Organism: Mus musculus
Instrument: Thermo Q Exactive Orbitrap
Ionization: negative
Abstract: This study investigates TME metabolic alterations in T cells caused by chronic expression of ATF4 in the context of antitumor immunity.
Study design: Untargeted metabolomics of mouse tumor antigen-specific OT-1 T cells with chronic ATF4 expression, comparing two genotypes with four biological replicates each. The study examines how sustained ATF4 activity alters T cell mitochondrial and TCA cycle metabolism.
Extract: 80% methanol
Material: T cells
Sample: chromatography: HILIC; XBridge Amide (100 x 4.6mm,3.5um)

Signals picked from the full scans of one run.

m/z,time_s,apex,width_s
204.0335,546,6.1e4,10
156.9976,546,5.7e4,60
156.9839,546,4.3e4,20
158.9949,546,4.2e4,88
218.9467,546,3.7e4,14
118.0760,546,3.4e4,38
240.9286,546,3.2e4,14
202.9728,546,3.1e4,14
131.0462,546,2.7e4,12
267.2326,546,2.5e4,22
117.0143,548,6.0e4,14
129.0507,548,3.9e4,68
297.0825,548,3.6e4,10
214.0487,548,2.9e4,48
286.0600,549,1.9e5,19
89.0336,549,1.1e5,12
142.0873,549,4.1e4,12
104.0433,549,3.9e4,29
94.9719,549,2.5e4,54
156.9856,549,2.4e4,20
99.0087,551,1.9e5,12
223.0198,551,7.5e4,43
141.0227,551,5.0e4,36
238.0931,551,4.9e4,32
199.0224,551,3.8e4,7
152.0465,551,2.9e4,44
117.1520,553,6.1e4,12
89.0434,553,3.3e4,17
260.1613,553,2.3e4,26
99.0199,554,6.3e4,167
117.0249,554,3.4e4,10
218.0668,556,1.8e5,17
238.9938,556,9.0e4,43
212.0903,556,3.4e4,26
126.9361,556,2.6e4,19
207.0886,556,2.5e4,22
170.0572,556,2.2e4,20
129.0193,558,1.7e5,7
150.9804,558,8.7e4,12
133.0756,558,2.8e4,26
214.1448,558,2.4e4,29
231.0145,560,1.7e5,7
212.9806,560,1.2e5,15
197.0067,560,9.7e4,17
188.9362,560,5.6e4,7
205.0352,560,5.0e4,19
172.9623,560,4.4e4,14
132.9541,560,2.5e4,14
152.9775,560,2.3e4,12
83.0504,560,2.1e4,15
89.0341,561,1.1e5,26
114.9995,561,6.7e4,14
130.1042,561,6.4e4,39
130.0822,563,2.4e5,27
128.0305,563,1.4e5,64
222.1346,563,1.4e5,24
143.0212,563,5.2e4,68
119.0305,563,3.8e4,29
193.0352,563,3.3e4,17
128.0521,563,3.1e4,103
132.8678,563,3.0e4,31
171.0413,563,2.4e4,17
61.0204,563,2.3e4,9
130.0953,565,5.9e4,81
99.0063,565,5.8e4,41
308.0989,565,4.5e4,17
100.0402,565,2.9e4,49
136.9910,565,2.6e4,41
125.0437,566,3.3e4,41
173.1182,566,2.8e4,38
277.0508,566,2.6e4,12
170.0822,566,2.3e4,12
65.0144,568,4.4e5,298
117.0556,568,2.2e5,29
89.0026,570,1.5e5,14
89.0148,570,1.0e5,17
119.0389,570,3.4e4,34
199.0975,570,2.8e4,34
82.0300,570,2.6e4,24
126.9051,572,9.9e4,56
130.0482,572,8.7e4,26
111.0087,572,8.3e4,17
141.0112,572,5.9e4,25
130.0967,572,4.0e4,15
141.0669,572,3.4e4,112
208.9344,572,3.4e4,17
120.0124,572,3.0e4,29
133.0756,572,3.0e4,25
144.0454,573,2.2e5,185
312.8227,573,1.2e5,196
205.9894,573,1.0e5,20
130.0757,573,4.2e4,59
190.1083,573,2.6e4,21
189.0598,573,2.3e4,14
89.1128,575,2.9e5,10
89.0477,575,1.7e5,8
99.0087,575,1.4e5,12
129.0325,575,5.8e4,46
240.1352,575,3.8e4,37
183.9421,575,2.5e4,12
